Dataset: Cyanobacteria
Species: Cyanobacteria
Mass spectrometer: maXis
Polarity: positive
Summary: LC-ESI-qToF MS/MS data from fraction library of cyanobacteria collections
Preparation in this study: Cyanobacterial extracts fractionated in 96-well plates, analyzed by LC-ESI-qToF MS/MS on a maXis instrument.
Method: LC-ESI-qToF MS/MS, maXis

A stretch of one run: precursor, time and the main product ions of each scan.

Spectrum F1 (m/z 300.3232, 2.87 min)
mz: [101.9475, 112.9826, 125.1296, 134.9766, 140.1401, 141.1457, 149.0909, 162.0038, 162.9713, 168.0402, 171.1262, 179.9628, 180.9748, 209.1544, 219.9726, 220.0940, 220.9344, 221.1109, 222.9302, 235.1697, 239.9029, 240.9855, 241.9976, 256.9506, 258.2508, 258.9833, 261.1858, 263.7303, 264.2307, 265.0957, 275.2072, 277.9014, 283.1753, 285.0944, 285.9991, 298.3138]
int: [313, 245, 251, 282, 999, 264, 276, 264, 264, 325, 349, 392, 490, 343, 325, 319, 521, 282, 319, 270, 325, 466, 276, 257, 270, 527, 270, 650, 264, 257, 251, 313, 313, 257, 264, 276]

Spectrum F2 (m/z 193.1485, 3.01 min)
mz: [85.0165, 94.0673, 104.0583, 111.0278, 117.0100, 133.0549, 136.9702, 137.9597, 139.9799, 143.9746, 145.0622, 145.0982, 150.9533, 151.9478, 153.0094, 155.0202, 158.9805, 161.9834, 162.9551, 163.1025, 168.0685, 170.0042, 171.0698, 173.1431, 174.9654, 177.9584, 182.1138, 187.0187]
int: [552, 626, 641, 924, 626, 611, 656, 552, 731, 403, 686, 552, 850, 641, 656, 656, 805, 552, 760, 567, 716, 745, 701, 820, 671, 879, 999, 701]

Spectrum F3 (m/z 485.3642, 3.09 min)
mz: [84.9798, 140.0693, 175.1049, 194.1265, 209.1283, 235.0749, 251.0378, 259.0412, 263.1191, 283.2052, 295.7614, 306.6663, 307.1440, 326.9957, 337.2132, 338.2483, 355.1052, 355.9571, 359.2542, 397.0888, 398.0964, 399.0903, 412.2890, 413.2574, 413.7946, 414.2658, 432.2896, 438.7078, 439.7047, 455.5375, 463.2590, 464.2019, 467.3341, 470.2826, 471.1922, 471.2839]
int: [370, 324, 284, 298, 298, 304, 278, 284, 351, 284, 397, 331, 278, 357, 278, 271, 291, 304, 324, 318, 271, 278, 318, 999, 357, 291, 311, 304, 324, 278, 357, 298, 265, 688, 265, 503]

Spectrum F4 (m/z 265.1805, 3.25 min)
mz: [53.8949, 109.1011, 116.0710, 128.0609, 129.9826, 131.0490, 131.0832, 155.0623, 156.9965, 163.1152, 172.9859, 187.0759, 189.0864, 195.0595, 196.9627, 197.1639, 205.0070, 211.2695, 214.9596, 215.1114, 216.9720, 218.0670, 219.1022, 219.1352, 221.1107, 221.1344, 229.0715, 231.1003, 239.1234, 242.9365, 244.9696, 253.9475, 260.8994, 263.0546, 263.1208, 263.1966]
int: [671, 765, 765, 671, 921, 983, 562, 702, 624, 734, 687, 687, 718, 593, 640, 593, 687, 578, 796, 671, 702, 671, 718, 749, 812, 562, 624, 624, 624, 749, 687, 609, 687, 656, 999, 718]

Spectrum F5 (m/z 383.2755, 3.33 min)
mz: [107.0087, 121.1146, 127.8448, 129.0697, 154.8963, 163.0745, 177.0567, 185.0749, 191.0633, 203.1009, 203.1389, 204.1082, 221.1073, 222.1212, 253.0032, 283.1215, 297.1905, 314.2060, 324.9906, 337.1657, 350.9207, 363.8601, 365.1849, 381.1789]
int: [70, 60, 66, 69, 65, 57, 52, 79, 63, 999, 63, 166, 99, 37, 83, 70, 55, 50, 63, 53, 80, 60, 79, 106]

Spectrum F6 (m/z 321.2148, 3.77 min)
mz: [91.1106, 98.9258, 121.9334, 126.1137, 135.9407, 149.0913, 161.0152, 162.9717, 172.0636, 180.9799, 182.9788, 183.0260, 188.1506, 201.0910, 203.0857, 204.0854, 219.1035, 221.1144, 221.7779, 222.9027, 234.9476, 240.9833, 242.0031, 242.9839, 247.2123, 259.1414, 265.1255, 273.0823, 275.1286, 283.1091, 288.0163, 292.0295, 298.9476, 299.0782, 319.1468, 319.2603]
int: [313, 635, 500, 305, 372, 364, 457, 999, 449, 356, 322, 635, 372, 423, 313, 491, 390, 356, 313, 533, 347, 322, 517, 347, 398, 457, 339, 339, 398, 390, 440, 517, 381, 322, 754, 372]

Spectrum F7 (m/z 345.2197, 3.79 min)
mz: [95.0041, 99.0465, 105.0558, 110.0173, 117.1222, 139.0890, 151.0783, 152.0806, 153.0566, 166.9611, 171.0285, 175.1395, 179.9583, 187.1089, 199.1170, 216.1026, 225.0053, 233.1628, 234.9015, 235.0937, 237.0846, 258.1168, 263.9306, 267.2261, 271.1284, 277.1093, 285.1720, 293.0402, 295.9229, 301.1363, 303.1048, 306.9285, 333.3907, 343.1537, 343.1876, 343.2275]
int: [600, 614, 614, 628, 614, 628, 714, 585, 628, 742, 785, 571, 571, 614, 543, 585, 571, 628, 585, 657, 543, 714, 600, 757, 557, 671, 657, 571, 685, 628, 642, 628, 857, 956, 685, 999]

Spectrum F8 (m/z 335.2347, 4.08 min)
mz: [94.8877, 114.0260, 135.0785, 137.1825, 140.0413, 146.1673, 179.9582, 179.9849, 185.1050, 186.0811, 189.1043, 197.9727, 214.9133, 217.9674, 221.0786, 223.0926, 224.1671, 235.1028, 256.1889, 256.8998, 257.9748, 259.1474, 261.3018, 271.1086, 273.9278, 276.9436, 278.2635, 289.1721, 291.2099, 298.9297, 310.9059, 313.2053, 314.1289, 317.9303, 319.8305, 333.2012]
int: [225, 143, 143, 159, 155, 209, 178, 236, 166, 197, 155, 143, 163, 174, 174, 221, 205, 166, 166, 174, 287, 163, 143, 155, 225, 147, 166, 209, 236, 186, 151, 166, 170, 209, 263, 999]

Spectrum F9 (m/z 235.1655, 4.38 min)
mz: [105.0373, 128.9523, 134.9559, 136.9540, 143.0366, 146.0998, 153.9121, 163.0162, 163.1026, 182.0360, 188.0929, 201.0567, 208.1511, 216.0380, 218.9642, 219.0382, 221.1998, 224.0954, 224.9693]
int: [803, 573, 589, 573, 622, 704, 671, 803, 671, 720, 934, 818, 606, 622, 507, 900, 671, 999, 803]

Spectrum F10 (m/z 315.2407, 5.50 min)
mz: [98.9750, 116.0603, 171.1088, 171.9586, 174.9048, 210.9138, 212.1267, 220.9982, 229.1558, 233.1866, 235.1237, 235.1664, 236.0340, 239.1664, 242.9178, 253.9220, 267.9874, 273.1405, 275.1903, 276.9431, 295.1284, 296.9023, 313.1768, 313.2010, 313.2575]
int: [383, 521, 404, 712, 415, 372, 532, 415, 542, 383, 447, 383, 436, 425, 436, 457, 489, 553, 457, 404, 372, 489, 627, 999, 404]

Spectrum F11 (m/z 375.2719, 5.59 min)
mz: [148.0476, 152.9406, 159.0779, 185.0614, 193.1378, 195.1179, 200.9379, 223.1249, 254.8745, 263.1934, 265.1668, 272.1743, 275.1641, 276.9432, 277.1353, 282.9407, 288.9348, 290.1609, 294.9576, 298.9205, 303.1284, 304.2627, 305.1869, 307.1546, 310.9229, 329.1661, 331.1516, 358.1982, 361.2376, 362.0552, 370.8795, 373.1099, 373.1744, 373.2406]
int: [642, 642, 580, 456, 456, 678, 555, 481, 481, 604, 530, 432, 444, 568, 592, 617, 592, 543, 543, 518, 518, 444, 481, 456, 568, 999, 506, 395, 432, 506, 432, 568, 580, 432]

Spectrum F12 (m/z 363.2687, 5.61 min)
mz: [54.9670, 84.1052, 135.0517, 143.1581, 148.0502, 148.0841, 158.9706, 196.9909, 206.8438, 223.1460, 224.0746, 237.8758, 240.1745, 249.1873, 256.8839, 261.1699, 271.2069, 278.1539, 280.8725, 284.9803, 285.1753, 286.3091, 289.1856, 292.8084, 298.9744, 300.8875, 321.1167, 325.1669, 333.4051, 333.9141, 338.9008, 339.1537, 341.1322, 343.2223, 347.1841, 361.2336]
int: [160, 150, 163, 190, 133, 127, 310, 157, 137, 117, 203, 130, 130, 173, 120, 123, 157, 137, 120, 163, 140, 127, 127, 120, 150, 183, 147, 120, 147, 157, 153, 167, 123, 157, 140, 999]

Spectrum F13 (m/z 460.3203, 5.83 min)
mz: [158.9630, 171.0596, 185.1320, 188.0995, 193.1380, 215.1146, 247.1304, 250.1150, 251.1611, 268.1573, 269.1741, 285.8646, 288.3603, 320.8991, 321.1273, 324.2451, 335.3705, 336.2264, 348.8771, 350.8428, 352.2178, 353.2628, 353.8466, 361.8928, 363.2231, 366.2373, 370.8378, 377.1387, 383.2316, 388.8433, 432.8335, 439.7680, 442.1880, 443.0758, 446.0890, 455.2621]
int: [505, 472, 417, 999, 439, 560, 417, 549, 439, 417, 527, 461, 538, 417, 439, 494, 472, 681, 461, 560, 747, 659, 450, 428, 549, 472, 538, 483, 428, 461, 483, 461, 439, 472, 417, 505]

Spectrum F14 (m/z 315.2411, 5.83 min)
mz: [157.0666, 158.9304, 217.1218, 225.9017, 230.0036, 231.9092, 233.9292, 234.8922, 243.2006, 245.1164, 247.1617, 267.1251, 271.1675, 273.2100, 276.9501, 282.2451, 283.3027, 299.1935, 306.0571, 307.9368, 313.1751]
int: [98, 82, 91, 96, 121, 109, 93, 116, 125, 107, 91, 118, 125, 80, 91, 93, 80, 216, 96, 93, 999]

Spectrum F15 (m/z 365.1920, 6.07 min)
mz: [153.9885, 158.9830, 200.1544, 213.1106, 249.1022, 268.0658, 279.8857, 297.1901, 299.1702, 301.1806, 311.2424, 313.8851, 345.1986, 347.2503, 353.9398, 363.2014, 363.2492]
int: [192, 205, 192, 201, 217, 155, 184, 209, 150, 146, 176, 171, 171, 167, 234, 142, 999]

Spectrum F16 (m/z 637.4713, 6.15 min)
mz: [110.0329, 139.8460, 142.0174, 164.0855, 167.0647, 189.9128, 199.1592, 203.1031, 204.1110, 205.1118, 221.1091, 226.9472, 227.1331, 233.1125, 245.1069, 259.1252, 263.1263, 286.1430, 297.1844, 301.1435, 314.1898, 329.1686, 329.2066, 331.1878, 332.1925, 335.2068, 342.8257, 346.1690, 348.2904, 356.8185, 369.8232, 388.1180, 402.9496, 430.9001, 516.1796, 561.2484]
int: [111, 77, 87, 77, 87, 85, 75, 89, 330, 121, 92, 140, 89, 126, 75, 85, 90, 75, 153, 181, 113, 196, 77, 999, 196, 106, 77, 85, 96, 77, 90, 87, 77, 87, 77, 81]

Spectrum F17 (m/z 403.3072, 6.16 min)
mz: [97.9402, 159.0307, 186.0918, 216.8021, 217.0836, 218.8908, 220.0792, 233.1109, 245.1162, 256.1313, 271.2231, 272.9368, 276.7380, 279.0872, 284.8759, 315.1559, 322.1302, 326.8665, 332.8490, 342.8756, 347.2950, 357.2052, 358.9603, 364.0578, 382.2073, 383.1963, 385.2324, 387.2591, 400.3123, 401.2285]
int: [406, 416, 475, 396, 356, 366, 346, 465, 416, 534, 416, 386, 425, 514, 396, 396, 445, 396, 633, 554, 416, 416, 366, 435, 416, 445, 465, 485, 356, 999]

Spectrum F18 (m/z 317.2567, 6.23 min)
mz: [98.0190, 113.0165, 134.0970, 149.0908, 187.1086, 195.0290, 203.0993, 205.0698, 211.0701, 211.1453, 214.0910, 214.9656, 220.1293, 225.0468, 229.0836, 230.9734, 232.0212, 237.1854, 238.9789, 241.9511, 245.0726, 252.0354, 259.1535, 272.0628, 275.8943, 279.1869, 279.2381, 282.1312, 283.9729, 286.9086, 287.1042, 290.1542, 299.1862, 305.8585, 315.1135, 315.1921]
int: [131, 158, 148, 135, 158, 181, 122, 148, 145, 155, 164, 135, 164, 138, 138, 128, 125, 118, 158, 161, 181, 151, 168, 131, 164, 125, 148, 125, 210, 174, 145, 148, 148, 168, 125, 999]

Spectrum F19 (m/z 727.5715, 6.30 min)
mz: [140.1381, 169.1208, 226.9473, 259.0901, 265.1351, 268.9732, 288.9187, 314.1786, 317.1349, 331.1775, 348.1531, 370.8345, 377.2437, 388.0790, 404.4574, 405.2223, 417.2283, 419.2346, 429.2556, 434.2971, 488.7616, 583.4177, 604.1215, 615.2331, 616.8188, 620.8046, 621.0327, 627.7020, 633.8255, 638.6853, 654.7047, 664.7297, 683.4203, 724.3824]
int: [543, 705, 617, 543, 691, 720, 529, 514, 676, 470, 602, 514, 793, 691, 778, 808, 999, 676, 778, 543, 558, 573, 587, 749, 822, 587, 558, 617, 778, 691, 691, 573, 602, 382]

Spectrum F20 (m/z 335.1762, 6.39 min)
mz: [144.0860, 149.1153, 150.0061, 158.0985, 179.1021, 203.1222, 206.0888, 207.9846, 208.0248, 214.9191, 226.1650, 239.2007, 245.1102, 245.8773, 246.1578, 248.1657, 249.1778, 249.9450, 255.1736, 256.1729, 257.2029, 257.7458, 272.9173, 278.1505, 287.7759, 293.0638, 295.1733, 303.2570, 310.0840, 311.9208, 313.1629, 317.1947, 317.2408, 333.1667, 333.1797, 333.1992]
int: [177, 218, 177, 214, 218, 172, 214, 205, 200, 246, 186, 186, 167, 288, 999, 149, 167, 242, 205, 177, 214, 256, 256, 163, 177, 186, 205, 172, 191, 177, 181, 251, 191, 144, 237, 284]

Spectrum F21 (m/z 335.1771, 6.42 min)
mz: [90.0647, 109.0216, 111.0573, 121.0989, 136.1145, 136.1679, 144.9114, 165.0828, 167.0562, 167.1025, 177.1284, 188.0028, 198.1099, 199.0130, 205.1161, 219.1266, 221.1110, 235.1241, 243.1665, 246.1571, 247.1611, 253.2156, 259.1794, 263.1608, 272.9239, 277.7921, 278.1440, 279.1560, 291.1943, 292.9753, 294.9272, 297.9006, 305.9109, 312.8003, 328.3509, 333.1996]
int: [83, 66, 62, 69, 59, 62, 65, 104, 74, 59, 98, 86, 65, 84, 261, 71, 59, 72, 60, 999, 238, 63, 62, 69, 60, 60, 158, 78, 78, 62, 84, 94, 91, 72, 71, 68]

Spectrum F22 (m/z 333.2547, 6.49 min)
mz: [84.0322, 153.0506, 157.0916, 164.0807, 165.0506, 165.0865, 173.0883, 191.1091, 205.0820, 205.1166, 206.0882, 206.1243, 213.1245, 221.1212, 230.1335, 232.1418, 243.1299, 245.1123, 245.1518, 246.1562, 251.0950, 257.1523, 259.1669, 262.1519, 276.1591, 278.1372, 286.1473, 287.1613, 288.1665, 289.1648, 290.0969, 290.2020, 315.1920, 316.2033, 317.2125, 331.1877]
int: [33, 64, 34, 48, 82, 44, 61, 34, 98, 52, 43, 76, 82, 35, 50, 34, 56, 76, 99, 292, 34, 61, 70, 53, 53, 52, 53, 999, 171, 50, 44, 58, 117, 49, 42, 167]

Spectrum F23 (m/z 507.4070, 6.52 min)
mz: [127.0338, 155.0674, 171.0569, 171.0778, 178.9982, 215.0766, 242.1216, 259.1152, 266.0493, 322.1410, 336.1143, 371.1981, 392.8844, 410.8664, 432.1711, 435.2343, 440.8496, 475.6838, 490.9854, 505.2651, 505.2981]
int: [999, 719, 964, 631, 911, 648, 876, 614, 736, 806, 771, 753, 666, 788, 683, 631, 841, 614, 824, 999, 666]

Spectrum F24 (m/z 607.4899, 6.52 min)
mz: [110.0339, 119.0427, 165.0760, 198.1518, 205.0785, 206.1257, 223.1340, 245.1537, 261.1537, 273.1392, 275.1643, 281.1360, 285.3566, 287.1609, 287.1987, 301.0842, 301.1398, 301.8652, 302.1445, 303.0733, 303.1237, 313.1750, 315.1920, 316.2134, 318.2021, 328.2182, 331.1845, 332.1948, 333.2007, 334.2052, 339.2048, 376.1536, 423.9517, 502.9296, 594.4390, 605.3807]
int: [72, 86, 65, 86, 82, 163, 72, 79, 69, 71, 72, 67, 74, 431, 76, 74, 999, 74, 161, 94, 82, 178, 129, 79, 77, 77, 212, 195, 374, 129, 69, 72, 87, 69, 84, 218]

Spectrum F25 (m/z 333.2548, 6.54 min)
mz: [121.0280, 133.0620, 133.0961, 148.1060, 161.0629, 164.0792, 187.7902, 205.0793, 205.1160, 206.1272, 207.0974, 207.1291, 208.0968, 209.1107, 219.1356, 223.1271, 231.1386, 234.1145, 235.1268, 238.1185, 245.1483, 246.1567, 247.1283, 248.1373, 259.1619, 273.1462, 275.1631, 278.1524, 286.1560, 287.1597, 288.1644, 289.1599, 311.1763, 315.1908, 317.1994, 331.1876]
int: [112, 104, 76, 74, 74, 122, 69, 168, 100, 999, 495, 344, 70, 103, 66, 130, 81, 111, 98, 82, 91, 361, 816, 125, 103, 136, 104, 93, 76, 813, 113, 101, 74, 134, 82, 262]

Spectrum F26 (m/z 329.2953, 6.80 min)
mz: [78.9727, 109.0590, 123.1144, 187.0297, 187.1468, 190.7829, 193.0799, 193.1158, 214.0154, 215.1378, 227.8923, 235.1270, 245.8273, 263.2324, 265.0924, 267.9193, 281.2461, 285.1414, 286.3101, 287.1312, 288.1439, 304.9264, 307.2595, 313.1839, 319.2112, 327.1581, 327.2401]
int: [830, 711, 762, 915, 593, 626, 796, 762, 677, 745, 694, 644, 830, 593, 593, 999, 626, 661, 728, 864, 830, 644, 677, 626, 661, 728, 610]

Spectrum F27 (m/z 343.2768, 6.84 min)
mz: [55.9318, 117.0660, 129.0087, 133.0388, 147.1118, 163.0745, 163.1965, 167.1126, 190.1730, 191.1046, 191.7959, 193.1212, 212.1080, 215.1757, 225.0855, 237.0106, 240.0909, 250.1147, 255.1669, 276.8935, 276.9332, 278.0141, 280.0888, 281.2158, 284.1707, 290.2626, 294.8311, 295.9634, 301.0218, 301.1365, 313.2048, 317.2298, 318.0953, 341.1381, 341.2101, 341.2631]
int: [591, 591, 619, 535, 549, 520, 704, 732, 535, 605, 675, 591, 802, 549, 872, 690, 619, 605, 591, 675, 591, 633, 563, 647, 520, 563, 619, 999, 845, 675, 591, 563, 563, 690, 999, 943]

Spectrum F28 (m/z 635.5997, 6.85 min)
mz: [107.9621, 142.9389, 151.8619, 158.9654, 226.9467, 228.8818, 284.0835, 284.1171, 287.1681, 302.3320, 305.9279, 315.1927, 317.2083, 319.2287, 326.2153, 327.2310, 329.1589, 329.2022, 329.2441, 330.1795, 330.2452, 331.1625, 331.2376, 332.1689, 333.1992, 333.2411, 336.1323, 339.1825, 343.2233, 362.9177, 392.8683, 393.8789, 550.7906, 571.8542, 590.7561, 633.1375]
int: [64, 56, 56, 53, 54, 68, 70, 56, 63, 60, 71, 83, 63, 64, 68, 121, 54, 53, 999, 81, 104, 73, 71, 59, 80, 81, 64, 59, 74, 70, 60, 54, 61, 60, 54, 57]

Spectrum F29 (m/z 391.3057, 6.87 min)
mz: [149.1248, 155.1094, 157.0988, 205.9399, 213.1106, 220.9184, 222.0499, 227.0516, 243.7593, 255.0524, 259.9518, 265.0663, 271.2524, 275.1112, 279.1914, 287.1310, 290.1744, 294.9200, 303.0903, 312.8738, 315.1913, 318.1769, 319.1789, 351.0773, 361.1620, 363.9664, 366.8885, 373.1944, 373.2328, 374.2025, 375.1733, 389.2113, 389.2241, 389.2726]
int: [419, 357, 348, 437, 312, 455, 366, 339, 330, 339, 491, 321, 357, 339, 999, 321, 348, 312, 312, 339, 357, 348, 357, 366, 428, 348, 437, 357, 339, 339, 330, 339, 294, 402]

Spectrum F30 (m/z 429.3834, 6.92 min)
mz: [139.1099, 143.0698, 165.1270, 206.1256, 226.9491, 246.1517, 277.1485, 289.9405, 291.1516, 304.1203, 306.2112, 317.2126, 318.2053, 319.1860, 319.2251, 324.3235, 329.2429, 332.1774, 333.2012, 341.7753, 360.2207, 360.8896, 363.1429, 369.2393, 371.8230, 373.2059, 379.3834, 385.2091, 387.1805, 395.0410, 398.6968, 400.2363, 409.2284, 425.4443, 426.2329, 427.2453]
int: [269, 388, 269, 368, 427, 296, 355, 342, 276, 322, 269, 381, 269, 269, 296, 296, 289, 296, 736, 276, 296, 296, 315, 368, 322, 355, 361, 269, 329, 342, 269, 329, 269, 263, 269, 999]

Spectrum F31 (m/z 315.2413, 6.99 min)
mz: [46.9033, 123.1163, 131.0675, 150.1086, 151.0734, 164.1135, 165.1273, 179.0995, 179.8728, 183.1173, 185.0211, 185.1483, 189.0414, 193.0801, 211.8344, 223.0272, 228.9273, 231.9214, 237.1152, 240.0851, 249.1403, 255.1769, 260.7584, 262.2905, 267.2163, 273.0128, 278.8648, 279.8295, 290.2156, 299.9561, 304.1417, 313.1786, 313.2088]
int: [374, 323, 352, 295, 323, 287, 331, 316, 359, 266, 252, 510, 280, 366, 259, 460, 266, 280, 309, 295, 266, 359, 302, 252, 287, 338, 331, 417, 402, 302, 510, 977, 999]

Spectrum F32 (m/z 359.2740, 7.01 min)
mz: [79.9788, 93.9034, 134.0718, 138.0627, 143.0438, 166.0959, 172.1208, 191.1036, 200.1068, 204.9218, 231.1330, 232.1356, 243.0644, 243.1417, 249.1371, 252.1495, 267.8576, 272.1724, 272.7628, 273.1685, 284.1779, 285.1820, 300.1560, 301.1794, 301.2191, 302.1820, 303.9612, 312.1662, 312.8884, 313.1367, 313.1767, 314.1776, 334.1724, 336.1437, 341.2044, 357.2081]
int: [68, 59, 69, 65, 61, 73, 65, 61, 59, 59, 144, 114, 59, 77, 61, 75, 69, 201, 73, 138, 70, 103, 63, 141, 66, 66, 62, 87, 103, 87, 999, 210, 59, 63, 101, 201]

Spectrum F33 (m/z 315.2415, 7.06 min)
mz: [111.0825, 124.1187, 136.9937, 144.0621, 170.0122, 170.8827, 171.1169, 179.0995, 190.0031, 203.1194, 215.1351, 221.0697, 221.1821, 225.8659, 231.1219, 231.9062, 234.8922, 239.9124, 249.0083, 255.9055, 258.8559, 261.1345, 261.9199, 269.1916, 273.1888, 274.6992, 278.2280, 285.0912, 288.9454, 290.9247, 294.9409, 299.2047, 299.7596, 308.7128, 309.7278, 313.1718]
int: [494, 517, 448, 747, 459, 723, 689, 448, 505, 494, 643, 517, 459, 494, 482, 999, 448, 448, 505, 574, 459, 494, 517, 448, 437, 586, 528, 551, 540, 494, 678, 459, 540, 735, 517, 919]

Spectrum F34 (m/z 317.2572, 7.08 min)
mz: [55.9780, 65.0335, 79.9379, 101.0573, 109.0945, 121.0995, 137.1010, 145.0997, 146.1000, 151.0710, 155.0857, 159.1188, 161.1312, 165.1299, 168.1488, 171.1118, 173.8434, 177.1250, 185.1267, 191.1050, 194.1852, 208.1226, 221.1369, 223.1135, 225.1457, 228.1812, 228.8702, 237.1643, 247.7255, 249.1529, 255.1357, 255.1704, 276.9007, 283.0887, 297.2186, 315.1916]
int: [56, 69, 69, 50, 51, 62, 59, 50, 62, 63, 69, 53, 62, 59, 69, 59, 55, 76, 61, 61, 52, 52, 71, 61, 62, 53, 52, 63, 61, 55, 52, 55, 55, 55, 58, 999]

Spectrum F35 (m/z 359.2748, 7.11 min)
mz: [121.0318, 130.1347, 131.0878, 133.0556, 147.0273, 152.0778, 163.1075, 191.1051, 192.1091, 193.1144, 204.1131, 209.1184, 213.1157, 221.1123, 222.9139, 232.1401, 233.1135, 234.1141, 235.1261, 242.7473, 249.1419, 261.1439, 272.1365, 273.1436, 273.2294, 274.1483, 278.9308, 279.1924, 292.9077, 301.2097, 313.1758, 314.1742, 316.2238, 339.2007, 341.2058, 357.1821]
int: [122, 98, 94, 139, 103, 111, 101, 163, 819, 158, 120, 147, 133, 220, 105, 550, 926, 184, 105, 96, 141, 145, 116, 999, 115, 302, 100, 188, 96, 186, 141, 147, 111, 96, 289, 103]

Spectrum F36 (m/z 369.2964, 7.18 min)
mz: [125.8676, 145.0983, 181.0812, 223.1161, 227.1837, 267.1347, 274.8869, 279.8225, 289.9474, 297.1770, 305.2114, 313.7794, 321.2021, 322.1338, 327.0752, 329.2436, 337.2136, 367.2167]
int: [514, 596, 555, 846, 527, 569, 680, 514, 541, 596, 485, 624, 541, 527, 583, 999, 361, 985]

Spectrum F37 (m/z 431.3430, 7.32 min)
mz: [90.9753, 93.0679, 139.8738, 171.1217, 176.1176, 184.1471, 189.1285, 218.1373, 226.9505, 228.9508, 243.2032, 294.9368, 305.9625, 311.2931, 314.2516, 336.2086, 346.6679, 351.0322, 369.2480, 383.2347, 385.1619, 429.2427, 429.3112]
int: [316, 246, 387, 338, 380, 296, 324, 296, 999, 436, 316, 260, 387, 542, 324, 260, 253, 331, 443, 253, 253, 296, 316]

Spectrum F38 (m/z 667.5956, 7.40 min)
mz: [96.0778, 97.9815, 109.1046, 146.9718, 154.9731, 158.0107, 184.0744, 209.1514, 226.9467, 231.8816, 263.1256, 275.1749, 301.1841, 319.1505, 320.9201, 334.2447, 341.9373, 343.1198, 343.2234, 344.2265, 345.1246, 345.2392, 346.2415, 347.1390, 347.2484, 349.1648, 369.2379, 370.8450, 376.3501, 479.2278, 665.4542, 665.8624]
int: [22, 29, 27, 28, 22, 21, 20, 22, 32, 21, 20, 21, 26, 21, 23, 21, 22, 26, 100, 29, 23, 999, 318, 26, 39, 21, 54, 22, 21, 21, 21, 21]

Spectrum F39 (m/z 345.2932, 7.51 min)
mz: [90.9010, 99.0816, 109.0647, 117.0702, 119.0856, 131.0850, 137.0885, 143.0809, 157.0991, 161.0948, 163.1095, 173.0219, 185.1255, 186.1235, 193.1012, 203.1523, 209.1355, 212.0911, 216.1423, 226.1220, 232.0383, 234.1401, 235.1717, 249.1828, 257.1792, 267.1927, 274.1898, 275.1639, 281.1829, 300.2008, 302.9194, 305.2448, 327.2265, 329.2840, 343.1479, 343.2221]
int: [146, 124, 151, 137, 121, 209, 143, 110, 206, 146, 126, 115, 113, 124, 132, 113, 146, 146, 137, 129, 121, 115, 124, 200, 129, 115, 115, 110, 113, 118, 126, 115, 192, 124, 132, 999]

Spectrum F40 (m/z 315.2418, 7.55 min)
mz: [105.0475, 110.0340, 180.0977, 181.0465, 183.1361, 187.0380, 193.0274, 201.1329, 206.1145, 232.1335, 234.1576, 235.1271, 235.1637, 250.1055, 251.1580, 258.1614, 268.9532, 271.1711, 272.0138, 286.0531, 288.1711, 291.8997, 293.9026, 295.8679, 297.1325, 297.2595, 303.2397, 306.0954, 313.1764, 313.3637]
int: [593, 625, 874, 546, 593, 671, 546, 796, 733, 780, 687, 577, 640, 780, 656, 656, 546, 437, 999, 718, 702, 733, 656, 640, 625, 577, 656, 608, 968, 718]
